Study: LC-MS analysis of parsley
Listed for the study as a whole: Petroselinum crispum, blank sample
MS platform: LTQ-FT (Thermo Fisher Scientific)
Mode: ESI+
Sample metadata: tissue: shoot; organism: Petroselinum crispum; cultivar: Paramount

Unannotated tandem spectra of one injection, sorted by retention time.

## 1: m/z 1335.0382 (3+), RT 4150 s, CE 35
++++ over 60% at m/z 1419.159, 1475.603, 1476.456, 1617.364, 1618.389.
+++ 25 to 60% at m/z 1369.757, 1419.895, 1608.687.
++ 5 to 25% at m/z 1078.956, 1127.828, 1266.403, 1267.374, 1370.461, 1609.714.

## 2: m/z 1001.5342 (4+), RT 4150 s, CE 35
++++ over 60% at m/z 958.942, 1080.504, 1129.903.
+++ 25 to 60% at m/z 590.759, 666.158, 839.481, 840.340, 867.554, 874.315, 958.237, 983.308, 1078.576, 1165.889, 1263.885.

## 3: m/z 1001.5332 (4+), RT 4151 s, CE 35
++++ over 60% at m/z 957.643, 972.380, 1165.763, 1214.884.
+++ 25 to 60% at m/z 449.291, 600.260, 839.687, 913.185.
++ 5 to 25% at m/z 509.187, 779.538, 840.782, 871.379, 912.166, 983.364.

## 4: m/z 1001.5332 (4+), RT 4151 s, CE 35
++++ over 60% at m/z 913.546, 1078.580, 1080.129, 1165.967, 1214.986.
+++ 25 to 60% at m/z 771.215, 840.702, 984.380, 1080.909, 1129.601, 1167.146, 1369.584.
++ 5 to 25% at m/z 491.162, 1127.442.

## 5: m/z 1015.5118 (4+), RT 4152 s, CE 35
++++ over 60% at m/z 1129.825, 1215.014.
+++ 25 to 60% at m/z 859.469, 900.595, 986.196, 999.612, 1080.341, 1081.282, 1369.577, 1370.449, 1396.912.
++ 5 to 25% at m/z 981.524, 1130.523, 1215.914.

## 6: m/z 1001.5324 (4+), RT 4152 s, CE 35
++++ over 60% at m/z 983.426, 1214.936.
+++ 25 to 60% at m/z 689.068, 779.750, 839.625, 893.613, 952.673, 984.425, 1078.592, 1188.200.
++ 5 to 25% at m/z 671.433, 833.521, 902.328, 1080.119.

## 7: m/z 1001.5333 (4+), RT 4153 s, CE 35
++++ over 60% at m/z 840.461.
+++ 25 to 60% at m/z 693.500, 1078.677, 1080.272, 1215.055.
++ 5 to 25% at m/z 822.375, 922.987, 1079.448, 1081.001, 1127.766, 1129.665, 1165.752, 1215.891, 1369.785.

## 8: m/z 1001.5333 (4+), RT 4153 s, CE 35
++++ over 60% at m/z 983.453.
+++ 25 to 60% at m/z 738.859, 817.972, 839.313, 864.683, 941.876, 952.241, 979.764, 982.584, 1214.845.
++ 5 to 25% at m/z 509.524, 869.227, 957.594, 1168.814.

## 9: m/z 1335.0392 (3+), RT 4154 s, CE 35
++++ over 60% at m/z 1618.708.
+++ 25 to 60% at m/z 1128.531, 1370.430, 1476.806, 1609.161, 1617.868.
++ 5 to 25% at m/z 624.135, 1073.712, 1079.138, 1251.640, 1371.572, 1419.588, 1610.178, 1619.691.

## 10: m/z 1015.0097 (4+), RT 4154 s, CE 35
++++ over 60% at m/z 950.324, 986.323, 1080.159, 1080.934, 1214.953, 1370.273.
+++ 25 to 60% at m/z 859.579, 901.129, 981.764, 1129.633, 1130.403, 1216.044, 1264.537, 1369.401.

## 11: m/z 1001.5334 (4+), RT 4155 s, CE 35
++++ over 60% at m/z 839.548, 903.876, 983.325, 985.836.
+++ 25 to 60% at m/z 405.447, 474.196, 692.401, 740.290, 871.208, 927.637, 929.634, 931.110, 957.490, 1078.351.

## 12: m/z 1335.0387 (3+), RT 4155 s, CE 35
++++ over 60% at m/z 1609.306, 1610.121, 1617.932, 1618.786.
+++ 25 to 60% at m/z 491.014, 606.323, 1080.858, 1370.297, 1370.978, 1419.474, 1476.489, 1477.424, 1560.754, 1749.536.

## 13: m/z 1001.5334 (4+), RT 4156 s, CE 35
++++ over 60% at m/z 1080.320, 1166.295, 1215.141.
+++ 25 to 60% at m/z 840.492, 913.627, 1078.365, 1079.036, 1127.647, 1129.951, 1369.795.
++ 5 to 25% at m/z 693.369, 771.283, 923.211, 1081.178.

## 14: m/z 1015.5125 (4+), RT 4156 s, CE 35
++++ over 60% at m/z 1214.941.
+++ 25 to 60% at m/z 900.189, 901.140, 913.644, 986.292, 999.757, 1080.118, 1080.726, 1081.374, 1129.587, 1130.500, 1216.062, 1369.179, 1370.002.

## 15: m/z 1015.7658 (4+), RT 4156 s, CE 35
++++ over 60% at m/z 950.217, 1080.116, 1080.917, 1129.896, 1214.984.
+++ 25 to 60% at m/z 900.505, 913.505, 970.815, 982.041, 986.319, 999.445, 1183.740, 1369.440, 1370.531.

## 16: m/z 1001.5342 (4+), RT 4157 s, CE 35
++++ over 60% at m/z 840.400, 1079.087, 1080.522, 1166.264, 1215.241.
+++ 25 to 60% at m/z 693.424, 913.778, 923.302, 1081.325, 1130.093.
++ 5 to 25% at m/z 771.237, 864.741, 1127.938, 1130.933.

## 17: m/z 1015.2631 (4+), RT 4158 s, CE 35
++++ over 60% at m/z 1080.422, 1214.637, 1215.442, 1369.655.
+++ 25 to 60% at m/z 859.685, 900.366, 913.480, 949.948, 950.630, 986.260, 1129.667, 1130.330, 1186.510, 1396.688.

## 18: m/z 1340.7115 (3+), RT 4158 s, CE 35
++++ over 60% at m/z 530.548, 611.372, 771.576, 871.183, 916.426, 1319.677, 1618.122.
+++ 25 to 60% at m/z 703.278, 1087.726, 1321.694, 1475.355, 1571.024, 1633.237, 1691.487.

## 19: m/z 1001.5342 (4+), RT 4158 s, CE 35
++++ over 60% at m/z 1078.934, 1166.363, 1215.491.
+++ 25 to 60% at m/z 693.503, 840.427, 914.293, 1080.073, 1080.731, 1081.337, 1128.044, 1130.397, 1369.879.
++ 5 to 25% at m/z 913.556, 1129.664.

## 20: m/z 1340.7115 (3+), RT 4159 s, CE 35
++++ over 60% at m/z 1454.100, 1567.859.
+++ 25 to 60% at m/z 722.092, 1221.925, 1313.129, 1426.953, 1608.574, 1617.051, 1647.238, 1691.413.
++ 5 to 25% at m/z 640.201, 707.312, 1322.500, 1550.064.

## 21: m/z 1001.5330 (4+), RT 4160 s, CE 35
++++ over 60% at m/z 840.410, 1080.390, 1166.166, 1215.061.
+++ 25 to 60% at m/z 693.462, 913.692, 1078.764, 1081.183, 1127.738, 1129.719, 1369.662.
++ 5 to 25% at m/z 771.060, 1186.539, 1215.966.

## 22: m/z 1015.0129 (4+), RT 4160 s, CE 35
++++ over 60% at m/z 1080.436, 1129.950, 1214.964.
+++ 25 to 60% at m/z 900.334, 901.269, 913.701, 950.110, 950.875, 986.249, 999.996, 1130.966, 1215.815, 1370.036, 1396.876.

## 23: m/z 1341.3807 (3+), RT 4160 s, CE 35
++++ over 60% at m/z 624.085, 1080.842, 1166.492, 1312.656.
+++ 25 to 60% at m/z 705.018, 1047.731, 1054.737, 1093.438, 1141.858, 1282.462, 1369.847, 1373.773, 1475.579, 1616.018.

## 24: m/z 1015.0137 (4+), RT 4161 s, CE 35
++++ over 60% at m/z 986.101, 1080.344, 1369.567.
+++ 25 to 60% at m/z 900.834, 913.450, 950.176, 981.648, 1107.853, 1129.708, 1130.399, 1214.761, 1215.520, 1264.624, 1370.588.

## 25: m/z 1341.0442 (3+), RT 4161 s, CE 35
++++ over 60% at m/z 1322.587.
+++ 25 to 60% at m/z 1260.920, 1625.792, 1920.654.
++ 5 to 25% at m/z 791.891, 821.461, 1020.286, 1189.187, 1324.346, 1426.861, 1483.396.

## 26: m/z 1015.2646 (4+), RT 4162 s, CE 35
++++ over 60% at m/z 1080.454, 1129.902, 1214.917.
+++ 25 to 60% at m/z 900.320, 913.628, 949.950, 970.415, 1369.505.
++ 5 to 25% at m/z 843.977, 977.125, 981.584, 986.054, 1215.804, 1370.475.

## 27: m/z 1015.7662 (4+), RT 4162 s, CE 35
++++ over 60% at m/z 1080.364, 1215.594.
+++ 25 to 60% at m/z 859.625, 913.576, 950.222, 981.792, 999.513, 1081.154, 1129.872, 1130.938, 1214.649, 1264.762, 1369.641, 1370.576.

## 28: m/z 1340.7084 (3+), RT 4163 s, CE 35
++++ over 60% at m/z 1322.438, 1475.054.
+++ 25 to 60% at m/z 1199.419, 1267.984, 1282.763, 1608.432, 1617.450, 1624.009, 1625.461.
++ 5 to 25% at m/z 622.256, 640.930, 1281.313, 1342.298, 1484.064.

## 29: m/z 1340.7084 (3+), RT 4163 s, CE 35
++++ over 60% at m/z 1037.292, 1078.134, 1240.981, 1281.893, 1371.315, 1476.540, 1505.905, 1533.198, 1618.023.
+++ 25 to 60% at m/z 772.123, 838.697, 1150.425, 1483.578, 1576.447.

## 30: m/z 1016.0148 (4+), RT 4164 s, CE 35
++++ over 60% at m/z 1080.467, 1214.897.
+++ 25 to 60% at m/z 900.888, 913.577, 950.379, 981.773, 986.467, 998.398, 1081.384, 1129.644, 1130.411, 1215.862, 1369.698, 1370.710.

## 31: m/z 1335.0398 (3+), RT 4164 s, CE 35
++++ over 60% at m/z 1617.103.
+++ 25 to 60% at m/z 1080.815, 1128.024, 1476.063, 1608.681.
++ 5 to 25% at m/z 1072.737, 1078.799, 1129.785, 1186.994, 1219.899, 1369.830, 1419.111, 1426.031, 1617.841.

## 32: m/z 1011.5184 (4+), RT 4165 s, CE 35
++++ over 60% at m/z 982.210, 1201.076.
+++ 25 to 60% at m/z 966.707, 973.155, 977.816, 1100.448, 1336.500.
++ 5 to 25% at m/z 952.353, 971.757, 979.665, 1090.769, 1165.266, 1337.283, 1406.252.

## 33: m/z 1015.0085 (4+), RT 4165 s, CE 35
++++ over 60% at m/z 1215.284.
+++ 25 to 60% at m/z 913.794, 949.819, 951.002, 1080.928, 1130.705, 1369.776, 1370.752.
++ 5 to 25% at m/z 815.602, 900.744, 985.924, 997.843, 1080.014, 1129.933.

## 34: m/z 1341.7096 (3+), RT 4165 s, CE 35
++++ over 60% at m/z 1476.064, 1616.388, 1617.346.
+++ 25 to 60% at m/z 1088.928, 1223.614, 1320.263, 1452.041, 1465.254, 1484.543, 1524.935, 1609.209, 1618.208, 1625.909, 1847.009.

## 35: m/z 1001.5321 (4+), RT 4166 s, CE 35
++++ over 60% at m/z 839.413, 918.997, 973.533, 983.421.
+++ 25 to 60% at m/z 610.847, 625.521, 772.842, 789.049, 847.656, 977.903, 980.865.
++ 5 to 25% at m/z 915.379, 929.486, 982.267.

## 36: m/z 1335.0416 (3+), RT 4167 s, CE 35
++++ over 60% at m/z 1418.810, 1475.818, 1608.259, 1617.579.
+++ 25 to 60% at m/z 509.208, 1214.430, 1609.199, 1616.851, 1690.805.
++ 5 to 25% at m/z 624.018, 1080.706, 1283.047, 1314.772, 1573.458.

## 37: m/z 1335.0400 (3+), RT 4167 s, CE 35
++++ over 60% at m/z 1608.698, 1617.341, 1618.145.
+++ 25 to 60% at m/z 1072.680, 1290.903, 1369.861, 1475.762, 1607.991.
++ 5 to 25% at m/z 1156.061, 1248.615, 1403.038, 1419.533, 1541.261, 1609.443.

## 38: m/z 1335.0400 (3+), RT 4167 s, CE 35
++++ over 60% at m/z 1607.909.
+++ 25 to 60% at m/z 605.698, 767.537, 775.565, 993.322, 1313.002, 1317.709, 1476.224, 1617.178.
++ 5 to 25% at m/z 655.366, 849.539, 953.804, 1037.493, 1305.038.

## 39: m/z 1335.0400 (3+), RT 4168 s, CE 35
++++ over 60% at m/z 1475.666, 1617.536.
+++ 25 to 60% at m/z 1369.857, 1476.508, 1560.195.
++ 5 to 25% at m/z 1121.579, 1122.188, 1127.774, 1263.069, 1307.964, 1370.667, 1419.747, 1618.299, 1691.660.

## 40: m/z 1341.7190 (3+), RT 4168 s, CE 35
++++ over 60% at m/z 1378.428, 1477.270, 1626.021.
+++ 25 to 60% at m/z 1016.338, 1070.635, 1089.290, 1167.183, 1269.825, 1411.322, 1419.930, 1476.202, 1560.403, 1579.809, 1757.142.

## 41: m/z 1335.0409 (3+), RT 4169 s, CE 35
++++ over 60% at m/z 1079.135, 1319.741, 1608.307, 1617.948.
+++ 25 to 60% at m/z 1040.531, 1317.492, 1418.940, 1508.426, 1549.614, 1748.690, 1749.318.
++ 5 to 25% at m/z 1419.545, 1695.008, 1936.595.

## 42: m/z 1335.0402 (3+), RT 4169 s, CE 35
++++ over 60% at m/z 1608.683.
+++ 25 to 60% at m/z 1078.587, 1475.653, 1560.149, 1617.321, 1618.043.
++ 5 to 25% at m/z 771.474, 946.896, 1130.477, 1310.534, 1370.014, 1419.494, 1609.491, 1619.443.

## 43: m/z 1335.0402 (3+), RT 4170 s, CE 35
++++ over 60% at m/z 1338.731, 1845.314.

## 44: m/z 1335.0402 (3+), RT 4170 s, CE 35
++++ over 60% at m/z 1617.612.
+++ 25 to 60% at m/z 1475.597, 1476.458, 1608.271.
++ 5 to 25% at m/z 771.185, 1055.090, 1079.226, 1080.409, 1370.375, 1418.729, 1419.548, 1559.653, 1609.263, 1618.774.

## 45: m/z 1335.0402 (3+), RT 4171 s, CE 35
++++ over 60% at m/z 1313.906.

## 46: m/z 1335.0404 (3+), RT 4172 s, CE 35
++++ over 60% at m/z 1419.801, 1476.214, 1608.324, 1617.624.
+++ 25 to 60% at m/z 913.779, 1078.855, 1080.854, 1369.582, 1560.631, 1609.056, 1616.899, 1618.516.
++ 5 to 25% at m/z 1073.060, 1475.540.

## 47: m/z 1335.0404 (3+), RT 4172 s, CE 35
++++ over 60% at m/z 900.681, 943.353, 1269.042.
+++ 25 to 60% at m/z 1126.703, 1201.918.
++ 5 to 25% at m/z 1336.628.

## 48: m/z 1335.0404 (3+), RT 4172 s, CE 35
++++ over 60% at m/z 1476.066, 1617.225, 1618.020.
+++ 25 to 60% at m/z 1370.136, 1419.503, 1609.467.
++ 5 to 25% at m/z 771.068, 1079.159, 1185.736, 1266.755, 1267.698, 1270.222, 1618.899, 1749.177.

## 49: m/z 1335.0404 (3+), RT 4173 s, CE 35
++++ over 60% at m/z 1264.841, 1305.446.
+++ 25 to 60% at m/z 1190.780, 1251.501, 1263.247, 1313.002, 1390.360.
++ 5 to 25% at m/z 1049.116.

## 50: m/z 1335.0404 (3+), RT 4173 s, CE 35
++++ over 60% at m/z 1419.736, 1476.350, 1618.138.
+++ 25 to 60% at m/z 1079.204, 1128.461.
++ 5 to 25% at m/z 606.351, 1127.747, 1167.414, 1267.801, 1370.054, 1422.170, 1426.724, 1560.830, 1618.927.

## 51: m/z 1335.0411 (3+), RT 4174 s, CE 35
++++ over 60% at m/z 1419.617, 1476.190, 1618.027, 1618.800.
+++ 25 to 60% at m/z 1073.738, 1167.921, 1249.204, 1370.773, 1476.921, 1608.946.
++ 5 to 25% at m/z 624.232, 1072.746, 1127.966, 1569.221.

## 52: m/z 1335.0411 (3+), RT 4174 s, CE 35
++++ over 60% at m/z 1263.141.
+++ 25 to 60% at m/z 977.724, 1012.295, 1317.436.

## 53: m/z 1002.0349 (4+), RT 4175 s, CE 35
++++ over 60% at m/z 1165.916, 1215.039.
+++ 25 to 60% at m/z 693.574, 840.407, 913.431, 914.376, 983.687, 1080.030, 1129.972, 1166.761.
++ 5 to 25% at m/z 984.360, 1264.888, 1266.644, 1369.497.

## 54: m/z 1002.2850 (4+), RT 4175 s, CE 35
++++ over 60% at m/z 840.433, 1078.478, 1080.558, 1165.907, 1214.972.
+++ 25 to 60% at m/z 693.449, 913.506, 983.873, 1166.607, 1369.698.
++ 5 to 25% at m/z 1036.388, 1079.911, 1127.587, 1186.574.

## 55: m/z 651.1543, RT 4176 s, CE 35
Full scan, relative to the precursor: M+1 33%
++++ over 60% at m/z 271.094.
+++ 25 to 60% at m/z 519.249.
++ 5 to 25% at m/z 433.090, 565.086, 619.449.
+ up to 5% at m/z 184.155, 403.178, 475.176, 501.216, 632.294, 633.389.

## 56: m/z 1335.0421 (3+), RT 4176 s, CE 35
++++ over 60% at m/z 1617.927.
+++ 25 to 60% at m/z 1079.513, 1080.793, 1215.206, 1419.995, 1475.750, 1609.139.
++ 5 to 25% at m/z 1073.835, 1114.425, 1261.669, 1318.202, 1369.883, 1476.740, 1712.265.

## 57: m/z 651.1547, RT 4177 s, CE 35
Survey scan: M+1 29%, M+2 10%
++++ over 60% at m/z 271.089.
+++ 25 to 60% at m/z 519.132.
++ 5 to 25% at m/z 433.190, 565.107, 619.302.
+ up to 5% at m/z 403.281, 475.266, 501.031, 605.166, 632.498, 633.464.

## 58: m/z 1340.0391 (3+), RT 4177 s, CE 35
++++ over 60% at m/z 1319.528.
+++ 25 to 60% at m/z 1127.597, 1262.563, 1283.158, 1310.529, 1560.619, 1748.653.
++ 5 to 25% at m/z 690.324, 967.354, 1574.678, 1575.670.

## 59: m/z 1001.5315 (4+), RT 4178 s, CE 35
++++ over 60% at m/z 1080.372, 1165.659, 1214.681.
+++ 25 to 60% at m/z 913.677, 923.053, 983.211, 1078.324, 1127.879, 1129.601, 1369.416.
++ 5 to 25% at m/z 759.758, 1074.844, 1185.991, 1186.749.

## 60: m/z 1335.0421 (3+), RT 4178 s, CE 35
++++ over 60% at m/z 1371.332, 1609.004.
+++ 25 to 60% at m/z 1128.428, 1618.867.
++ 5 to 25% at m/z 607.590, 623.813, 1011.027, 1062.189, 1129.213, 1174.300, 1220.570, 1247.188, 1266.917, 1410.821.

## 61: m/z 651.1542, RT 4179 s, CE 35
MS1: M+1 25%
++++ over 60% at m/z 271.064.
+++ 25 to 60% at m/z 519.222.
++ 5 to 25% at m/z 433.159, 565.134, 619.392.
+ up to 5% at m/z 403.141, 475.133, 501.306, 632.416, 633.390.

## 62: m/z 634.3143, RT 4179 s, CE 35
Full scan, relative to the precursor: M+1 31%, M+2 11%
++++ over 60% at m/z 359.188, 505.191.
+++ 25 to 60% at m/z 313.108.
++ 5 to 25% at m/z 191.237, 209.014, 234.946, 238.109, 295.159, 385.210, 402.182, 436.456, 488.299, 559.366, 580.449.

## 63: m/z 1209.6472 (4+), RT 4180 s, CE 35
++++ over 60% at m/z 1047.511, 1755.939.
+++ 25 to 60% at m/z 360.150, 540.059, 554.404, 640.020, 761.339, 908.608, 1036.740, 1128.866, 1165.047, 1171.478, 1191.964, 1355.383.

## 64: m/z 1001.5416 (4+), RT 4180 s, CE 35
++++ over 60% at m/z 1079.937, 1127.311, 1166.216.
+++ 25 to 60% at m/z 780.047, 791.415, 840.195, 972.706, 983.324, 1036.537, 1080.742, 1214.570.
++ 5 to 25% at m/z 1067.283, 1074.679, 1713.275.

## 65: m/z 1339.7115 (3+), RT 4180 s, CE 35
++++ over 60% at m/z 1216.906, 1229.935, 1370.028.
+++ 25 to 60% at m/z 918.239, 956.683, 1297.370, 1308.036, 1617.006, 1842.452.
++ 5 to 25% at m/z 990.135, 1176.910, 1177.525, 1785.029.

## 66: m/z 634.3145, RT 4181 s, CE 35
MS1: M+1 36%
++++ over 60% at m/z 359.251, 505.353.
++ 5 to 25% at m/z 191.218, 209.063, 238.108, 295.172, 313.193, 385.327, 402.244, 488.288, 504.706, 559.313, 580.397, 616.406.

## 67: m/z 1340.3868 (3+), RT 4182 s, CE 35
++++ over 60% at m/z 1323.183, 1369.478.
+++ 25 to 60% at m/z 718.327, 990.782, 1050.644, 1133.593, 1216.581, 1263.117, 1307.655, 1360.001.
++ 5 to 25% at m/z 1041.275, 1158.312, 1476.591.

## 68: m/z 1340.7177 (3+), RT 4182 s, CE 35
++++ over 60% at m/z 1080.245, 1305.888, 1425.619, 1617.211, 1646.506.
+++ 25 to 60% at m/z 1009.157, 1093.056, 1262.471, 1321.990.
++ 5 to 25% at m/z 613.606, 784.664, 812.259, 1306.681, 1618.412.

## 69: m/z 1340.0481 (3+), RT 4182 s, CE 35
++++ over 60% at m/z 1177.393.
+++ 25 to 60% at m/z 939.235, 958.093, 1145.680, 1320.650, 1321.520.
++ 5 to 25% at m/z 568.914.

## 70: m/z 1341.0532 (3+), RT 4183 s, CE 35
++++ over 60% at m/z 1370.272, 1476.322, 1617.281, 1618.145.
+++ 25 to 60% at m/z 785.340, 1080.278, 1130.470, 1178.119, 1222.907, 1409.890, 1608.906.
++ 5 to 25% at m/z 1269.533, 1348.347, 1619.467.

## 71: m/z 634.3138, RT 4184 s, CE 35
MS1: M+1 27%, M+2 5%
++++ over 60% at m/z 359.148, 505.246.
+++ 25 to 60% at m/z 313.164.
++ 5 to 25% at m/z 209.094, 238.112, 295.118, 326.218, 385.357, 402.271, 488.445, 559.314, 580.391, 616.392.
+ up to 5% at m/z 413.282.

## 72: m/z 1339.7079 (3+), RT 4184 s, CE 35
++++ over 60% at m/z 1078.498, 1617.755.
+++ 25 to 60% at m/z 711.282, 801.455, 1050.337, 1089.333, 1157.118, 1296.311, 1739.936.
++ 5 to 25% at m/z 498.380, 739.302, 1475.225, 1476.110, 1616.761.

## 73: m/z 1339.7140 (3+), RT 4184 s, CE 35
++++ over 60% at m/z 1476.157.
+++ 25 to 60% at m/z 1139.641, 1209.208, 1475.421, 1617.410.
++ 5 to 25% at m/z 875.565, 984.568, 996.531, 1014.205, 1069.762, 1211.612, 1369.954, 1371.313, 1619.007.

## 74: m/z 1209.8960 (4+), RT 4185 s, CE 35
++++ over 60% at m/z 501.432, 957.183, 1191.144, 1192.059, 1284.747.
+++ 25 to 60% at m/z 863.867, 929.322, 942.843, 1111.938, 1120.221, 1189.871, 1357.818, 1475.906, 1652.469.

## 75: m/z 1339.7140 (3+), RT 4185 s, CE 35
++++ over 60% at m/z 1033.706, 1143.214, 1251.458, 1264.063, 1295.320, 1303.802, 1322.456, 1418.695, 1616.956, 1684.849.
+++ 25 to 60% at m/z 951.687, 1075.883, 1250.229.

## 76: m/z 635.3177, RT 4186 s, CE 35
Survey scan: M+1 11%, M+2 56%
++++ over 60% at m/z 359.193, 505.284.
++ 5 to 25% at m/z 191.199, 209.075, 238.157, 295.111, 313.123, 360.274, 385.310, 402.194, 488.310, 506.275, 559.415, 617.451.

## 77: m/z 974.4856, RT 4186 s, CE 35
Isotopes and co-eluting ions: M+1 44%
++++ over 60% at m/z 812.511.
+++ 25 to 60% at m/z 665.455, 683.379.
++ 5 to 25% at m/z 794.411, 845.380.
+ up to 5% at m/z 580.471, 725.584, 737.676, 742.253, 827.481, 899.634, 955.644, 956.706.

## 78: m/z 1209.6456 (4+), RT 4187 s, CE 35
++++ over 60% at m/z 1047.500, 1155.820, 1320.280.
+++ 25 to 60% at m/z 713.645, 881.696, 884.971, 920.744, 939.980, 1005.572, 1038.960, 1083.334, 1191.825, 1450.961, 1765.705.

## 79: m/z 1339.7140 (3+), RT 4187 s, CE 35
++++ over 60% at m/z 1044.137, 1153.291, 1201.806, 1215.320, 1324.940, 1475.486, 1543.149.
+++ 25 to 60% at m/z 1040.294, 1048.204, 1050.815, 1169.479, 1221.115.

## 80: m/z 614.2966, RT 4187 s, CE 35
++++ over 60% at m/z 595.548, 596.354.
+++ 25 to 60% at m/z 432.432, 479.134, 512.409, 543.781, 568.197, 578.081, 585.378, 597.342.
++ 5 to 25% at m/z 516.466, 552.871, 574.551, 581.280.

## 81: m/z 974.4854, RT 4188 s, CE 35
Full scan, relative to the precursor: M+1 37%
++++ over 60% at m/z 812.416.
+++ 25 to 60% at m/z 683.416.
++ 5 to 25% at m/z 665.532, 794.554, 845.360, 899.668.
+ up to 5% at m/z 580.392, 666.582, 737.546, 742.442, 776.700, 827.619, 955.891, 956.705.

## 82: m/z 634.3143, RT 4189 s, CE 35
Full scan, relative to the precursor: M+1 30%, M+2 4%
++++ over 60% at m/z 359.190, 505.237.
++ 5 to 25% at m/z 191.135, 209.120, 295.110, 313.091, 326.327, 360.339, 385.136, 402.181, 488.263, 506.246, 559.400, 617.391.

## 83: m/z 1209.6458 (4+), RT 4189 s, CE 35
++++ over 60% at m/z 563.925, 747.471, 1176.040, 1476.015.
+++ 25 to 60% at m/z 410.225, 751.775, 807.968, 884.459, 1125.826, 1147.002, 1191.913, 1197.321, 1229.975, 1866.234.

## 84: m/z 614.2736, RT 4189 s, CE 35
++++ over 60% at m/z 595.386.
+++ 25 to 60% at m/z 596.481.
++ 5 to 25% at m/z 451.674, 462.057, 492.233, 497.291, 525.547, 553.556, 563.149, 567.716, 568.597, 579.728, 584.871, 597.384.

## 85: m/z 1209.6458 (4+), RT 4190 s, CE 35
++++ over 60% at m/z 674.695, 736.428, 779.629, 1047.807, 1105.032, 1150.861, 1173.448, 1191.613.
+++ 25 to 60% at m/z 691.043, 726.473, 777.060, 851.710, 883.062, 1024.704.

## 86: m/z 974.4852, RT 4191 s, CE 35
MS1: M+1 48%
++++ over 60% at m/z 812.418.
+++ 25 to 60% at m/z 683.441.
++ 5 to 25% at m/z 665.421, 737.502, 794.537, 845.378.
+ up to 5% at m/z 487.388, 742.425, 775.916, 793.084, 827.367, 899.541, 956.599.

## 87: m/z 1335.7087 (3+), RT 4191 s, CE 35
++++ over 60% at m/z 1275.540.
+++ 25 to 60% at m/z 1127.752, 1475.517, 1886.165, 1991.060.
++ 5 to 25% at m/z 1040.915, 1120.054, 1215.464.

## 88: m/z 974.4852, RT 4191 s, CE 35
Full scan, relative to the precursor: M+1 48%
++++ over 60% at m/z 812.453.
+++ 25 to 60% at m/z 683.448, 813.539.
++ 5 to 25% at m/z 665.510, 666.618, 684.522, 794.439, 845.377.
+ up to 5% at m/z 737.492, 738.586, 795.629, 846.457, 899.564, 956.495.

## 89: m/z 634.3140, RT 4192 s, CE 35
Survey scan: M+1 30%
++++ over 60% at m/z 359.191, 505.271.
+++ 25 to 60% at m/z 506.319.
++ 5 to 25% at m/z 209.176, 238.115, 295.177, 313.088, 360.220, 385.270, 402.150, 488.388, 559.306, 616.433, 617.416.

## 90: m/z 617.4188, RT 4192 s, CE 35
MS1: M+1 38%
++++ over 60% at m/z 525.483.
+++ 25 to 60% at m/z 599.554.
++ 5 to 25% at m/z 221.124, 581.522.
+ up to 5% at m/z 197.139, 207.121, 225.122, 235.185, 287.350, 317.268, 364.307, 390.781, 511.544, 598.869.

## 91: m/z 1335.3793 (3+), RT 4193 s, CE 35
++++ over 60% at m/z 1141.251, 1167.946, 1475.689.
+++ 25 to 60% at m/z 519.428, 1161.183.
++ 5 to 25% at m/z 717.637, 1064.509, 1299.008, 1317.728, 1419.719.
